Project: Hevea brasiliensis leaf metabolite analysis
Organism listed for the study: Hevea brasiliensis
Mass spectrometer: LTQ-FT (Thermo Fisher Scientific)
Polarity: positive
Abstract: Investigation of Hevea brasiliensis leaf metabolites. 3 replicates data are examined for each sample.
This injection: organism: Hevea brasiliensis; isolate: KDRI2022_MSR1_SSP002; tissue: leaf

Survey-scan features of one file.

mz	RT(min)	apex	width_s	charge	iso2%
424.181	14.28	6.7e3	9	-	-
303.105	14.31	5.4e3	9	-	-
461.094	14.31	3.2e3	10	-	-
305.136	14.34	4.0e3	43	-	-
432.148	14.37	1.2e4	7	-	-
311.996	14.37	1.1e4	11	-	-
236.184	14.37	9.3e3	21	-	-
814.989	14.37	9.1e3	50	-	-
427.192	14.37	8.4e3	7	-	-
394.167	14.37	7.3e3	11	-	-
249.206	14.37	6.2e3	25	-	-
818.984	14.37	5.0e3	52	-	-
305.142	14.37	4.8e3	23	-	-
382.029	14.37	4.8e3	22	-	-
208.039	14.37	4.2e3	26	-	-
324.207	14.37	3.3e3	39	-	-
816.971	14.37	3.1e3	14	-	-
399.116	14.40	1.6e4	11	-	-
461.097	14.40	1.5e4	7	-	-
399.122	14.40	9.8e3	11	1	-
394.160	14.40	8.6e3	11	-	-
467.114	14.40	7.0e3	7	-	-
529.084	14.40	5.1e3	7	-	-
491.336	14.46	8.0e3	65	-	-
843.456	14.49	8.6e3	15	1	-
307.070	14.49	7.7e3	6	-	-
843.438	14.49	2.9e3	8	-	-
538.128	14.52	1.9e4	11	-	-
348.097	14.52	9.2e3	8	-	-
245.100	14.52	8.1e3	8	-	-
353.076	14.52	6.2e3	8	-	-
286.121	14.52	4.4e3	10	-	-
245.096	14.52	3.3e3	10	-	-
538.108	14.52	3.0e3	13	-	-
467.210	14.56	2.1e4	10	-	-
286.126	14.56	1.6e4	10	-	-
427.193	14.59	2.2e4	7	-	-
311.112	14.59	1.2e4	5	-	-
304.641	14.59	1.1e4	58	-	-
249.206	14.59	8.0e3	8	-	-
266.233	14.59	4.6e3	30	-	-
570.827	14.59	4.1e3	34	-	-
298.189	14.59	3.0e3	11	-	-
588.218	14.62	2.1e4	7	-	-
477.665	14.62	1.7e4	10	-	-
304.601	14.62	8.4e3	8	-	-
693.248	14.62	6.0e3	8	-	-
405.458	14.62	3.8e3	20	-	-
1126.689	14.62	3.6e3	98	-	-
818.915	14.62	3.5e3	12	-	-
269.794	14.62	2.7e3	12	-	-
311.113	14.65	1.4e4	6	-	-
710.254	14.65	1.4e4	8	1	-
710.274	14.65	1.2e4	8	-	-
783.232	14.65	1.1e4	8	1	-
675.251	14.65	1.1e4	6	-	-
366.098	14.65	9.9e3	8	-	-
657.240	14.65	9.0e3	6	-	-
693.229	14.65	8.9e3	8	1	-
357.612	14.65	7.7e3	6	-	-
357.622	14.65	7.4e3	6	-	-
777.173	14.65	6.1e3	6	-	-
539.151	14.65	5.9e3	6	-	-
492.339	14.65	5.6e3	16	-	-
477.176	14.65	5.4e3	6	-	-
767.186	14.65	5.4e3	8	-	-
357.618	14.65	4.7e3	6	-	-
304.093	14.65	4.5e3	8	-	-
562.342	14.65	4.4e3	12	-	-
983.982	14.65	4.4e3	8	-	-
234.071	14.67	1.8e4	10	-	-
379.039	14.67	1.8e4	32	-	-
715.260	14.67	1.7e4	8	-	-
499.074	14.67	1.1e4	10	-	-
977.392	14.67	1.0e4	12	1	-
366.104	14.67	9.1e3	8	-	-
737.226	14.67	7.8e3	6	-	-
603.289	14.67	7.1e3	6	-	-
845.202	14.67	6.4e3	8	-	-
431.073	14.67	6.0e3	10	-	-
777.199	14.67	5.9e3	8	-	-
567.062	14.67	5.6e3	14	-	-
304.634	14.67	5.5e3	12	-	-
234.067	14.67	5.1e3	10	-	-
309.004	14.67	4.2e3	14	-	-
1103.703	14.67	4.1e3	24	-	-
366.112	14.67	3.5e3	8	-	-
579.270	14.67	3.4e3	72	-	-
1101.615	14.67	3.1e3	11	-	-
234.069	14.70	5.9e3	8	-	-
405.196	14.70	4.8e3	36	-	-
405.459	14.70	4.0e3	20	-	-
271.189	14.73	1.0e4	9	-	-
553.262	14.76	9.5e3	34	-	-
249.206	14.76	5.8e3	12	-	-
382.029	14.76	3.8e3	11	-	-
541.281	14.76	3.0e3	9	-	-
379.039	14.80	1.5e4	17	-	-
311.995	14.80	1.3e4	31	-	-
381.036	14.80	6.8e3	23	-	-
